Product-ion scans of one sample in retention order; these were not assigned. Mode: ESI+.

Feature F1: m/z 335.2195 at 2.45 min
M/Z: 184.074 245.822 264.267 272.009 335.219
Intensity: 22 5 6 6 100

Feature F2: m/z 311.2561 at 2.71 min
M/Z: 57.071 69.071 71.995 81.071 83.086 85.102 95.086 97.102 109.102 123.042 137.133 181.085 223.058 237.110 311.257
Intensity: 13 20 6 12 11 6 13 18 15 14 9 8 7 17 100

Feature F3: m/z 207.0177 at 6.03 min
M/Z: 115.964 116.973 133.975 156.991 165.991 184.002
Intensity: 100 5 35 4 8 13

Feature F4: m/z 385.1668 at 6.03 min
M/Z: 131.000 140.985 143.001 155.000 167.000 169.016 170.996 174.990 184.074 185.011 186.991 189.006 191.000 209.011 211.026 215.022 223.026 385.169
Intensity: 18 32 20 30 30 27 26 50 55 23 23 100 17 25 24 18 18 59

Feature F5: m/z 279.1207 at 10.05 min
M/Z: 80.949 84.960 149.024 219.059 221.116 279.121
Intensity: 17 8 36 9 9 100

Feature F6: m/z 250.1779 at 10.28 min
M/Z: 193.084 250.178
Intensity: 11 100

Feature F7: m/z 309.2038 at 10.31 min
M/Z: 95.016 123.081 137.058 190.990 196.159 201.879 235.897 291.194 309.204
Intensity: 8 8 5 5 5 6 5 7 100

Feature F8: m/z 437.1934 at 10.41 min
M/Z: 86.097 97.065 435.179 437.194
Intensity: 18 7 9 100

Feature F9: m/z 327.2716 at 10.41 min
M/Z: 50.945 55.055 76.942 77.006 81.071 95.016 97.102 118.032 226.119 301.892 327.273
Intensity: 3 3 3 19 6 100 4 4 3 4 29

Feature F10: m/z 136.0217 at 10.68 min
M/Z: 67.055 79.055 81.071 91.055 93.070 95.050 95.061 95.086 107.086 109.065 109.077 109.102 121.089 136.022
Intensity: 2 2 1 2 1 2 2 5 3 2 2 2 2 100

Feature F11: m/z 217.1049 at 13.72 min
M/Z: 80.949 109.077 110.072 111.079 122.072 134.072 135.067 175.098 176.093 177.101 189.114 217.104
Intensity: 7 5 4 4 5 10 4 11 9 8 5 100

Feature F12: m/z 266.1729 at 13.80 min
M/Z: 166.826 196.152 207.211 209.079 266.173
Intensity: 5 5 6 25 100

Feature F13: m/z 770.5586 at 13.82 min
M/Z: 55.055 86.097 95.086 120.966 125.000 164.008 184.074
Intensity: 2 12 2 11 5 7 100

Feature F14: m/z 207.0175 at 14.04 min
M/Z: 115.964 116.972 133.975 156.991 165.991 184.002
Intensity: 100 5 34 4 9 13

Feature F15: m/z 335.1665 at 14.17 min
M/Z: 84.960 148.166 224.940 230.874 232.927 270.869 283.113 288.881 323.796 333.152 335.168
Intensity: 8 5 6 10 7 10 6 7 6 34 100

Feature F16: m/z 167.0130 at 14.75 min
M/Z: 83.930 84.938 84.960 85.946 102.949 102.971 103.957 115.965 119.951 125.965 126.973 139.983 140.952 142.967 143.966 143.976 144.983 149.024
Intensity: 6 9 53 6 11 9 4 5 4 19 12 4 8 100 17 6 7 4

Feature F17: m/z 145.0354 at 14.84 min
M/Z: 62.930 78.998 84.960 97.008 103.956 104.009 116.973 118.968 121.967 122.020
Intensity: 3 2 10 8 2 2 2 3 16 100

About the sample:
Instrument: Q Exactive
Sample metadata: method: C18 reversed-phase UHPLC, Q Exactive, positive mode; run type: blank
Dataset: Lab Serum Samples - No Phree Kit 020520
Accession: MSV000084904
